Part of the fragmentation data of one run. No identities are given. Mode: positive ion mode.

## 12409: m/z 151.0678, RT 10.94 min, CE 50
85.0477 ... 100.0
82.0645 ... 41.2
77.9636 ... 41.6
69.0780 ... 39.3
61.0110 ... 39.5
48.9943 ... 36.8

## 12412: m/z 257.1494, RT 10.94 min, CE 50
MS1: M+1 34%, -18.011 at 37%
228.4352 ... 28.4
228.4038 ... 43.0
98.0964 ... 100.0
98.0600 ... 41.9
90.6354 ... 11.1
70.0651 ... 23.3
66.8137 ... 12.3
53.7885 ... 10.0

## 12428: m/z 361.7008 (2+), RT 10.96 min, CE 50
625.3450 ... 24.1
228.4339 ... 44.8
228.4016 ... 50.3
226.1157 ... 12.1
187.1442 ... 49.2
180.9539 ... 11.5
167.8699 ... 13.5
150.4128 ... 13.6
147.1123 ... 26.1
141.1024 ... 25.2
130.0863 ... 18.7
129.1027 ... 37.5
127.0866 ... 18.1
101.0701 ... 14.8
86.0959 ... 30.0
84.0807 ... 100.0

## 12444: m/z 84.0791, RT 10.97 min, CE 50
84.0806 ... 12.5
56.0494 ... 100.0
41.0385 ... 27.2

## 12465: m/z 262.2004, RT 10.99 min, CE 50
262.2017 ... 2.3
245.1756 ... 3.9
149.1178 ... 1.6
148.1165 ... 1.4
147.1127 ... 1.4
132.0914 ... 1.2
131.0891 ... 1.2
130.1056 ... 1.5
130.0858 ... 1.2
129.1020 ... 2.6
101.1073 ... 1.5
87.0997 ... 1.5
86.0956 ... 2.7
86.0874 ... 12.6
85.0839 ... 50.0
84.0806 ... 100.0
67.0542 ... 1.6
56.0493 ... 3.5

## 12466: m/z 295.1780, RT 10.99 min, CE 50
278.1584 ... 2.6
148.1161 ... 1.3
147.1128 ... 1.3
130.1059 ... 2.4
130.0862 ... 1.7
129.1022 ... 4.2
121.0840 ... 1.9
120.0807 ... 2.6
101.1073 ... 1.7
85.0839 ... 43.4
84.0807 ... 100.0
67.0541 ... 1.3
57.0526 ... 1.0
56.0493 ... 3.9

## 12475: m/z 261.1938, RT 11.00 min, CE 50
244.1736 ... 4.4
198.1683 ... 1.1
148.1169 ... 2.6
147.1125 ... 2.8
131.0897 ... 1.8
130.1059 ... 3.1
130.0861 ... 1.8
129.1020 ... 4.3
101.1074 ... 2.3
87.0995 ... 1.7
86.0962 ... 3.1
85.0839 ... 63.6
84.0807 ... 100.0
68.0574 ... 1.0
67.0542 ... 1.0
57.0527 ... 1.1
56.0494 ... 4.0

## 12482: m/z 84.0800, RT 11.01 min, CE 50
84.0806 ... 25.7
56.0494 ... 100.0
42.0337 ... 1.3
41.0385 ... 27.3

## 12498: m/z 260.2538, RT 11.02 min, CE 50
243.1697 ... 3.2
147.1125 ... 4.6
130.0862 ... 2.9
129.1022 ... 4.8
101.1069 ... 1.7
86.0963 ... 3.6
84.0806 ... 100.0
67.0541 ... 1.1
56.0493 ... 2.9

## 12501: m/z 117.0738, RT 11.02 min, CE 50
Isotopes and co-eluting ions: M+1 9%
117.0740 ... 20.9
110.0229 ... 2.3
95.0361 ... 2.3
71.0683 ... 100.0
70.0651 ... 33.5

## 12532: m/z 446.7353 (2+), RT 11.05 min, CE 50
779.4114 ... 25.9
722.3960 ... 24.8
625.3406 ... 58.0
554.3048 ... 63.6
244.1658 ... 100.0
228.4354 ... 22.4
228.4050 ... 51.4
226.1563 ... 21.9
175.0895 ... 20.3
171.0767 ... 40.0
155.0818 ... 29.0
147.1127 ... 50.8
143.0817 ... 33.1
141.1026 ... 35.4
130.0862 ... 34.2
129.1020 ... 55.0
127.0861 ... 62.9
104.0525 ... 24.9

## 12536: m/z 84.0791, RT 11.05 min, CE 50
84.0806 ... 36.0
56.0494 ... 100.0
42.0336 ... 1.5
41.0385 ... 27.5

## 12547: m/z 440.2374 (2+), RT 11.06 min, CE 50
725.3907 ... 14.0
612.3063 ... 12.5
228.4375 ... 42.2
228.4054 ... 100.0
173.1046 ... 7.8
171.0763 ... 9.4
156.0767 ... 23.4
155.0813 ... 29.2
151.1254 ... 7.7
127.0866 ... 51.0
110.0715 ... 23.4
98.3732 ... 7.8

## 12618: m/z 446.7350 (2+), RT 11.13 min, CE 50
779.4095 ... 28.8
625.3389 ... 50.2
554.3051 ... 53.7
497.2819 ... 24.0
244.1655 ... 100.0
228.4300 ... 36.7
175.0898 ... 23.4
171.0759 ... 32.2
169.0969 ... 28.6
155.0813 ... 31.3
147.1124 ... 48.3
143.0812 ... 46.2
141.1021 ... 45.5
130.0867 ... 24.0
130.0686 ... 25.7
129.1021 ... 44.3
127.0865 ... 53.9
104.0529 ... 26.6

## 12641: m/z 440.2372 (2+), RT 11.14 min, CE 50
725.3925 ... 40.5
265.4885 ... 19.1
228.4337 ... 90.8
228.4011 ... 80.3
171.0785 ... 21.4
170.2970 ... 19.5
158.0937 ... 21.6
156.0767 ... 83.0
155.0815 ... 42.0
143.0816 ... 33.3
136.0512 ... 21.8
127.0861 ... 97.2
110.0713 ... 100.0
107.4623 ... 22.6
95.8130 ... 22.5

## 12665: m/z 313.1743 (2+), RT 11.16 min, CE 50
571.1071 ... 8.2
463.4475 ... 9.5
400.2307 ... 20.7
228.4172 ... 36.8
198.5619 ... 9.6
191.6658 ... 8.1
170.2057 ... 9.0
101.9868 ... 9.7
98.7069 ... 8.1
86.0961 ... 12.5
70.0651 ... 100.0

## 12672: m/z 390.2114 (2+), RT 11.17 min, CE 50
625.3392 ... 33.7
554.3049 ... 32.6
312.1650 ... 21.1
277.1705 ... 27.9
276.1639 ... 19.7
228.4317 ... 41.4
228.3999 ... 31.4
175.1203 ... 14.0
155.0817 ... 43.1
141.1019 ... 14.0
130.1061 ... 20.7
129.1019 ... 31.9
127.0863 ... 100.0
115.0865 ... 19.3
95.0603 ... 13.0
86.0965 ... 25.4
84.0808 ... 72.6
84.0444 ... 15.7

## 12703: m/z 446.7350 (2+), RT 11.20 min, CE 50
779.4136 ... 39.7
722.3992 ... 36.3
625.3421 ... 87.3
554.3073 ... 90.6
497.2816 ... 26.4
255.1441 ... 29.2
244.1646 ... 90.2
228.4208 ... 31.6
171.0763 ... 53.9
169.0977 ... 45.8
155.0819 ... 38.9
147.1133 ... 28.0
143.0815 ... 46.8
141.1032 ... 47.3
130.0863 ... 37.8
129.1024 ... 71.3
127.0865 ... 100.0
123.0101 ... 19.9

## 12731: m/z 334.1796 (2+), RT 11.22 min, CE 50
554.3052 ... 15.4
462.3105 ... 10.9
400.2313 ... 18.7
314.4776 ... 10.4
253.8850 ... 11.8
228.4176 ... 43.1
167.7669 ... 10.4
143.0816 ... 23.6
127.0870 ... 26.9
106.2386 ... 11.9
94.5535 ... 14.1
89.5864 ... 10.4
86.0601 ... 100.0
72.0804 ... 17.9

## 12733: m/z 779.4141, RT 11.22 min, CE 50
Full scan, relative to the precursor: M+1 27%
779.4153 ... 100.0
666.2292 ... 16.6
329.1974 ... 18.5
155.0804 ... 21.0
127.0863 ... 46.0

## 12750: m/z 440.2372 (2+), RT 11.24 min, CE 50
725.3940 ... 30.9
443.0770 ... 13.2
228.4173 ... 100.0
194.8883 ... 11.6
175.1179 ... 11.4
136.0754 ... 16.3
129.1024 ... 16.1
127.0867 ... 43.4

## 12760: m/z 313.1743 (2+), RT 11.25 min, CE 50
535.9562 ... 2.7
511.6758 ... 2.5
400.2299 ... 15.6
329.1923 ... 5.6
255.1460 ... 3.4
249.1451 ... 3.3
228.4176 ... 28.6
175.1185 ... 2.9
141.1024 ... 4.8
129.9436 ... 2.5
127.0869 ... 7.6
124.3241 ... 2.7
101.0707 ... 3.6
98.2713 ... 2.2
88.6558 ... 2.5
86.0966 ... 5.2
82.7740 ... 2.3
70.0650 ... 100.0

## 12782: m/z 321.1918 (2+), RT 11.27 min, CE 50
291.9306 ... 7.0
263.1386 ... 14.1
228.4294 ... 39.9
228.3987 ... 15.3
193.1422 ... 7.2
120.0809 ... 8.9
110.0712 ... 59.8
84.0808 ... 82.5
70.0650 ... 100.0

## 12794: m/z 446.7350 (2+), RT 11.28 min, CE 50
879.7196 ... 6.0
779.4124 ... 8.1
625.3419 ... 14.6
554.3042 ... 16.6
519.7730 ... 5.3
255.1452 ... 9.1
228.4175 ... 100.0
226.1203 ... 5.6
224.8367 ... 4.7
171.0767 ... 11.8
158.0942 ... 5.1
155.0821 ... 9.3
143.0813 ... 8.0
141.1022 ... 12.2
129.1025 ... 10.7
127.0871 ... 19.2
103.2984 ... 5.7

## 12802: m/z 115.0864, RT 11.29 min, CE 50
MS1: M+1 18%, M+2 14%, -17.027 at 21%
115.0867 ... 6.0
97.0759 ... 3.3
80.6402 ... 2.4
70.0650 ... 100.0
54.6477 ... 2.5
47.0996 ... 2.7

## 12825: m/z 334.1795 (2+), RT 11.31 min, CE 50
555.3048 ... 4.4
554.3071 ... 13.6
497.2828 ... 7.0
400.2308 ... 17.9
329.1930 ... 6.9
312.1664 ... 6.2
255.1452 ... 8.6
249.1455 ... 4.1
228.4280 ... 20.3
228.3972 ... 5.5
175.1190 ... 5.5
171.0761 ... 5.5
155.0812 ... 8.6
152.0826 ... 3.8
143.0816 ... 16.8
141.1024 ... 7.0
127.0866 ... 11.3
86.0599 ... 100.0

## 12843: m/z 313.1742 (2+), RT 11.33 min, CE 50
400.2301 ... 11.7
329.1938 ... 7.8
265.9176 ... 3.7
249.1452 ... 6.1
228.4379 ... 10.2
228.4057 ... 24.5
223.8155 ... 3.3
202.4958 ... 3.5
159.2218 ... 3.5
141.1029 ... 3.3
134.9431 ... 3.2
131.1056 ... 4.1
127.0870 ... 9.8
120.0813 ... 3.1
97.3991 ... 2.8
88.5553 ... 3.1
84.0807 ... 3.6
70.0651 ... 100.0

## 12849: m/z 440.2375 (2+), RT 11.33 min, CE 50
754.9127 ... 15.4
725.3896 ... 63.8
666.1481 ... 15.4
612.3537 ... 18.0
228.4249 ... 97.2
171.0763 ... 31.2
167.4696 ... 17.5
155.0812 ... 26.4
154.0589 ... 16.2
127.0867 ... 100.0
98.3108 ... 16.0

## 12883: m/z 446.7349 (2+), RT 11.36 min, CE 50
722.3934 ... 16.0
625.3407 ... 31.7
554.3047 ... 31.0
504.7267 ... 11.2
497.2874 ... 18.7
376.6493 ... 9.1
228.4173 ... 100.0
171.0764 ... 21.5
169.0974 ... 18.4
155.0821 ... 20.9
151.2302 ... 10.5
143.0818 ... 16.2
141.1023 ... 26.0
127.0865 ... 47.8
115.0870 ... 12.5

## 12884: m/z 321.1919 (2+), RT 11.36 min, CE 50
628.8143 ... 6.3
489.4590 ... 7.0
309.6487 ... 6.3
263.1388 ... 13.9
251.1508 ... 11.2
248.4654 ... 6.3
228.4289 ... 47.5
228.3984 ... 17.0
155.8261 ... 6.6
120.0807 ... 11.9
110.0712 ... 72.6
84.0807 ... 100.0
70.0651 ... 87.4

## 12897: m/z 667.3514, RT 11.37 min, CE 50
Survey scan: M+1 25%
667.3538 ... 100.0
623.2720 ... 16.0
478.5471 ... 11.8
171.0765 ... 24.1
155.0820 ... 14.6
143.0813 ... 18.8
127.0873 ... 25.3
86.0602 ... 37.5

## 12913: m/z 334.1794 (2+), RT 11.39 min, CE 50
554.3058 ... 10.4
547.8407 ... 8.3
402.8016 ... 7.9
310.5055 ... 8.1
228.4384 ... 32.6
228.4066 ... 100.0
220.6832 ... 8.2
143.0812 ... 12.5
132.3226 ... 6.8
127.0867 ... 16.8
91.7982 ... 6.8
86.0600 ... 73.1
79.5315 ... 6.6
72.0806 ... 21.6

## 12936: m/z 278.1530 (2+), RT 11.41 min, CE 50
425.1862 ... 6.4
403.1117 ... 6.2
228.4176 ... 54.4
227.6420 ... 6.0
147.1132 ... 27.8
136.5680 ... 6.4
130.0864 ... 40.4
129.1025 ... 21.4
119.4632 ... 5.7
104.0527 ... 29.6
84.0807 ... 100.0
70.0651 ... 15.5
64.2583 ... 6.5
61.0106 ... 28.1

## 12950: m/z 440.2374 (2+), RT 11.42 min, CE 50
726.3987 ... 14.8
725.3885 ... 70.7
605.8235 ... 13.5
393.9262 ... 11.2
228.4287 ... 100.0
228.3966 ... 35.6
171.0762 ... 12.6
167.8115 ... 10.6
155.0819 ... 33.1
137.8291 ... 10.5
127.0862 ... 97.1

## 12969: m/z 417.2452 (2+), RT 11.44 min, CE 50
538.8129 ... 6.4
417.2448 ... 32.1
400.2180 ... 10.9
228.4406 ... 24.8
228.4082 ... 100.0
227.1031 ... 5.6
211.3670 ... 5.9
210.1171 ... 7.1
175.1195 ... 14.5
157.1090 ... 10.0
140.7397 ... 7.5
132.1021 ... 6.6
116.0704 ... 6.9
112.0871 ... 27.5
107.6386 ... 6.7
87.5130 ... 6.5

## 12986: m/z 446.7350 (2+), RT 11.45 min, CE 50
873.9158 ... 9.7
742.5682 ... 10.0
674.2797 ... 10.0
625.3549 ... 9.9
310.4478 ... 11.9
257.9822 ... 8.9
228.4232 ... 100.0
155.0821 ... 11.5
129.1022 ... 20.4
119.4281 ... 10.2
99.8763 ... 9.6

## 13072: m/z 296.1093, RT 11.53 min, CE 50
194.7822 ... 2.9
93.1076 ... 2.5
84.0806 ... 100.0
56.0494 ... 3.4

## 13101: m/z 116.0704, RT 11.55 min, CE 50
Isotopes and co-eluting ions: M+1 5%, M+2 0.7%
116.0705 ... 20.2
70.0650 ... 100.0

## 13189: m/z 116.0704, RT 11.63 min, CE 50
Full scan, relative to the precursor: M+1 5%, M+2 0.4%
116.0705 ... 20.9
70.0650 ... 100.0

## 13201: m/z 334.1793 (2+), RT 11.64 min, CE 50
329.1921 ... 10.6
248.6581 ... 11.2
228.4171 ... 100.0
171.0759 ... 11.0
86.0602 ... 39.2

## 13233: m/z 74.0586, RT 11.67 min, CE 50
74.0599 ... 93.5
60.4604 ... 5.5
57.0334 ... 43.6
56.0494 ... 100.0
48.6773 ... 6.0

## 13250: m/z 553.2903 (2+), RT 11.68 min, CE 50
764.4037 ... 10.1
667.3522 ... 8.3
520.4674 ... 5.8
316.3146 ... 5.3
228.4435 ... 7.9
228.4174 ... 100.0
129.1023 ... 12.7
127.0870 ... 10.9

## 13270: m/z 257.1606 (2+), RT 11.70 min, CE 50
288.2016 ... 13.4
228.4373 ... 22.4
228.4054 ... 55.0
209.0921 ... 16.5
192.1066 ... 10.3
175.1191 ... 9.9
167.0816 ... 11.9
139.0867 ... 26.3
129.1029 ... 17.4
126.0550 ... 10.1
112.0869 ... 14.9
98.0963 ... 73.9
98.0601 ... 26.4
86.0964 ... 21.7
84.0807 ... 73.6
70.0650 ... 100.0
70.0285 ... 7.2
67.0544 ... 7.9

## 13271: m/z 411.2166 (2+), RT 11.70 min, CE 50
668.3488 ... 16.7
667.3524 ... 56.6
592.4263 ... 13.6
580.8973 ... 13.0
342.6925 ... 13.6
228.4173 ... 100.0
163.6274 ... 12.9
158.0913 ... 14.0
127.0870 ... 85.9
86.0600 ... 19.7

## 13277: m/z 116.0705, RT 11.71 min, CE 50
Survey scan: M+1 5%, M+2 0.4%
116.0705 ... 20.4
70.0650 ... 100.0

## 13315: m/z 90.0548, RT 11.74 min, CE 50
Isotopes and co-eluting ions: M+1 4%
90.0553 ... 2.5
44.0494 ... 100.0

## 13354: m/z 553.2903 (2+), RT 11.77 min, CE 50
821.4310 ... 24.9
667.3477 ... 11.1
631.8480 ... 9.6
571.3358 ... 8.9
569.1961 ... 9.0
228.4310 ... 100.0
228.3985 ... 56.4
215.3814 ... 10.0
129.1027 ... 24.6
127.0870 ... 13.2

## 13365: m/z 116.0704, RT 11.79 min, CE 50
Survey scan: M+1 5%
116.0705 ... 19.6
70.0650 ... 100.0

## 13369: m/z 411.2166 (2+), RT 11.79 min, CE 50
668.3536 ... 8.2
667.3535 ... 59.4
419.6008 ... 5.6
278.3983 ... 5.3
228.4117 ... 61.7
171.0771 ... 20.5
155.0817 ... 22.1
143.0820 ... 9.1
127.0865 ... 100.0
113.4476 ... 7.1
101.6604 ... 6.0
86.0600 ... 17.1

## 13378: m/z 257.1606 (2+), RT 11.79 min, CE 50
431.8123 ... 7.9
347.3752 ... 8.4
257.1610 ... 28.3
242.8826 ... 7.9
228.4351 ... 22.3
228.4035 ... 35.4
129.1021 ... 18.4
125.4967 ... 9.1
112.0871 ... 21.7
98.0963 ... 87.5
98.0599 ... 44.4
84.0805 ... 61.8
70.0650 ... 100.0
69.1353 ... 10.4
54.9453 ... 8.7

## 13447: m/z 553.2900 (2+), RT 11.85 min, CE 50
591.5079 ... 6.9
256.6795 ... 6.7
239.1040 ... 7.1
228.4364 ... 56.2
228.4040 ... 100.0
200.2133 ... 6.6
116.9212 ... 6.4

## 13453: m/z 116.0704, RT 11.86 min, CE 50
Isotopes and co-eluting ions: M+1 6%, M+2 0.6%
116.0704 ... 19.9
70.0650 ... 100.0

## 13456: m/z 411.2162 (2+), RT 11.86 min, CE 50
668.3583 ... 13.9
667.3513 ... 74.3
554.3061 ... 11.4
497.2808 ... 9.2
411.2217 ... 16.7
312.1663 ... 9.3
268.1294 ... 5.6
255.1444 ... 8.6
228.4169 ... 38.9
171.0761 ... 15.5
155.0815 ... 28.1
152.1888 ... 4.6
152.0323 ... 4.8
143.0816 ... 11.8
127.0865 ... 100.0
116.0704 ... 6.2
112.2647 ... 4.6
86.0601 ... 27.3

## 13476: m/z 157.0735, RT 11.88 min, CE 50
111.0750 ... 100.0
110.0711 ... 24.3
96.0636 ... 8.5
95.0606 ... 3.1
94.0479 ... 9.8
93.0446 ... 2.9
84.0634 ... 13.1
84.0574 ... 1.9
83.0608 ... 6.6
83.0556 ... 2.0
82.0527 ... 1.9
69.0528 ... 1.0
56.0495 ... 1.1

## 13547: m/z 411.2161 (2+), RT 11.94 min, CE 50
668.3565 ... 14.5
667.3511 ... 78.0
650.3294 ... 5.2
554.3007 ... 11.4
497.2802 ... 6.8
411.2219 ... 10.5
312.1665 ... 10.6
255.1450 ... 7.8
228.4331 ... 11.3
228.4025 ... 8.9
226.1183 ... 5.6
175.1192 ... 5.9
171.0759 ... 18.9
155.0818 ... 30.6
143.0818 ... 15.7
141.1019 ... 5.9
127.0865 ... 100.0
86.0599 ... 24.6

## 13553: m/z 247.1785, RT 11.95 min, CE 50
230.1578 ... 4.9
148.1165 ... 2.8
147.1133 ... 2.2
131.0892 ... 2.0
130.1058 ... 3.3
130.0866 ... 1.8
129.1022 ... 3.0
102.1105 ... 1.1
101.1071 ... 1.3
85.0839 ... 70.3
84.0806 ... 100.0
73.0838 ... 1.2
72.0806 ... 2.1
68.0576 ... 1.1
67.0541 ... 1.5
56.0494 ... 3.6

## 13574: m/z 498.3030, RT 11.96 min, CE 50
340.1637 ... 28.5
288.4511 ... 41.3
228.4117 ... 100.0
122.2892 ... 29.4
109.4288 ... 27.9
102.5657 ... 30.9
77.2001 ... 28.9
70.0652 ... 65.0
61.2567 ... 28.6
58.5006 ... 27.7

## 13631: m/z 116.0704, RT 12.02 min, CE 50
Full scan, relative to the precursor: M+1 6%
116.0704 ... 19.6
70.0650 ... 100.0

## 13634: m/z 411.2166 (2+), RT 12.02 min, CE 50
668.3542 ... 12.0
667.3496 ... 80.8
650.3223 ... 6.6
554.3036 ... 8.3
497.2794 ... 8.3
400.2307 ... 6.3
335.7616 ... 6.2
312.1673 ... 10.2
228.4282 ... 52.9
228.3973 ... 11.8
226.1186 ... 7.1
171.0762 ... 17.6
155.0820 ... 27.5
143.0815 ... 19.6
141.1024 ... 9.0
127.0863 ... 100.0
105.1302 ... 6.6
86.0601 ... 22.4

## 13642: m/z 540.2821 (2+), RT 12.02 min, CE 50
341.5768 ... 12.5
232.6150 ... 14.6
228.4172 ... 100.0
202.2144 ... 12.4
168.7051 ... 11.8

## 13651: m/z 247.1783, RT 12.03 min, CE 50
230.1581 ... 5.5
148.1167 ... 2.5
147.1128 ... 2.2
131.0895 ... 1.5
130.1060 ... 3.5
130.0862 ... 1.4
129.1022 ... 3.5
101.1073 ... 1.6
85.0840 ... 68.7
84.0807 ... 100.0
73.0840 ... 1.4
72.0808 ... 1.9
67.0543 ... 1.2
57.0527 ... 1.5
56.0494 ... 3.8

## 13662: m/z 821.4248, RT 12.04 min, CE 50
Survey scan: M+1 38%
821.4277 ... 49.0
228.4177 ... 100.0
226.7293 ... 5.9
155.0821 ... 8.4
127.0868 ... 19.9

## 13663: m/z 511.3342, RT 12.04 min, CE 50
350.8482 ... 51.8
168.8055 ... 46.3
84.0808 ... 44.3
70.0651 ... 100.0

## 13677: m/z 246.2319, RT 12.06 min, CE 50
229.1547 ... 3.9
147.1127 ... 4.2
130.0862 ... 2.0
129.1020 ... 4.8
101.1072 ... 1.3
84.0806 ... 100.0
72.0806 ... 2.4
67.0541 ... 1.0
56.0493 ... 2.2

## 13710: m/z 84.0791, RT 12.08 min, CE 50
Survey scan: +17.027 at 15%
84.0806 ... 100.0
59.9732 ... 2.4
56.0493 ... 23.0
41.0385 ... 2.8

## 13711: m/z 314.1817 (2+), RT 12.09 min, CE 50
591.7720 ... 27.1
402.2458 ... 47.7
323.7724 ... 30.2
228.4139 ... 100.0
225.1727 ... 27.2
209.0932 ... 36.3
204.2099 ... 28.1
159.5528 ... 24.0
155.7889 ... 28.3
139.0870 ... 27.0
90.8647 ... 27.8
86.0964 ... 30.4
84.0805 ... 52.5
70.0652 ... 49.4
68.8848 ... 23.7

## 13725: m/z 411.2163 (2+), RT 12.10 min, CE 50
710.6486 ... 18.7
667.3534 ... 61.6
235.3479 ... 14.9
228.4284 ... 62.6
174.4916 ... 14.8
171.1830 ... 17.5
171.0774 ... 20.6
155.0802 ... 21.2
141.1026 ... 16.8
127.0863 ... 100.0
125.2674 ... 15.3
86.0605 ... 21.5

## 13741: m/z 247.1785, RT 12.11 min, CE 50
230.1576 ... 3.7
213.1307 ... 1.0
148.1156 ... 2.2
147.1125 ... 3.2
131.0897 ... 1.4
130.1054 ... 2.3
130.0864 ... 1.9
129.1022 ... 3.5
101.1071 ... 1.5
85.0839 ... 71.1
84.0806 ... 100.0
72.0806 ... 2.5
70.0649 ... 4.8
67.0542 ... 1.1
56.0492 ... 4.1

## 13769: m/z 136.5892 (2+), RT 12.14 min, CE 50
228.4153 ... 9.9
175.1191 ... 16.3
134.1913 ... 3.2
130.0973 ... 4.7
119.0490 ... 5.6
117.8594 ... 4.2
116.0705 ... 9.1
91.0544 ... 11.7
90.0368 ... 4.2
81.7344 ... 3.5
79.4324 ... 3.6
70.0650 ... 100.0
63.0388 ... 3.6
60.0557 ... 12.6
58.1305 ... 3.5
51.0111 ... 3.7
50.9539 ... 3.3

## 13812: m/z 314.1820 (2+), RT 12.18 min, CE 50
615.6373 ... 16.3
407.4342 ... 14.8
402.2465 ... 24.4
309.6483 ... 14.6
228.4343 ... 87.4
228.4021 ... 100.0
167.0809 ... 20.8
151.1897 ... 15.3
141.7953 ... 13.2
139.0861 ... 33.8
111.6618 ... 14.9
86.0964 ... 40.7
85.0397 ... 18.6
84.0808 ... 25.8
78.8031 ... 17.2
70.0651 ... 26.2

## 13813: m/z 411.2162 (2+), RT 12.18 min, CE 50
667.3525 ... 79.6
582.1188 ... 51.8
228.4285 ... 100.0
150.6961 ... 45.3
127.0868 ... 92.4
125.2289 ... 44.1
109.2806 ... 45.9

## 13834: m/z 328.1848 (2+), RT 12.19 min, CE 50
403.4963 ... 8.6
388.2309 ... 11.3
228.4241 ... 100.0
228.3934 ... 10.1
209.0929 ... 8.3
197.1047 ... 12.4
181.0971 ... 8.9
159.3499 ... 7.6
115.0872 ... 10.2
112.0873 ... 9.7
95.0606 ... 7.9
84.0443 ... 30.4
72.0808 ... 22.9
70.0650 ... 56.4

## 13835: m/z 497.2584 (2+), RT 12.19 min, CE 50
748.7279 ... 16.4
621.3329 ... 17.7
411.3909 ... 15.6
228.4334 ... 100.0
228.4014 ... 95.6
155.0814 ... 15.9

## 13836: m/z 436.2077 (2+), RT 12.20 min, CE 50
684.3253 ... 8.1
653.3330 ... 9.1
570.2993 ... 27.1
513.2767 ... 7.8
402.7807 ... 8.2
228.4176 ... 100.0
181.0975 ... 9.1
175.1178 ... 8.6
161.4517 ... 7.5
127.0867 ... 27.2

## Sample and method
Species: Escherichia coli
Mass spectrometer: Thermo Orbitrap Exploris 240
Sample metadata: treatment: untreated growth control; time: 4 h; strain: clinical isolate; material: culture supernatant
Project: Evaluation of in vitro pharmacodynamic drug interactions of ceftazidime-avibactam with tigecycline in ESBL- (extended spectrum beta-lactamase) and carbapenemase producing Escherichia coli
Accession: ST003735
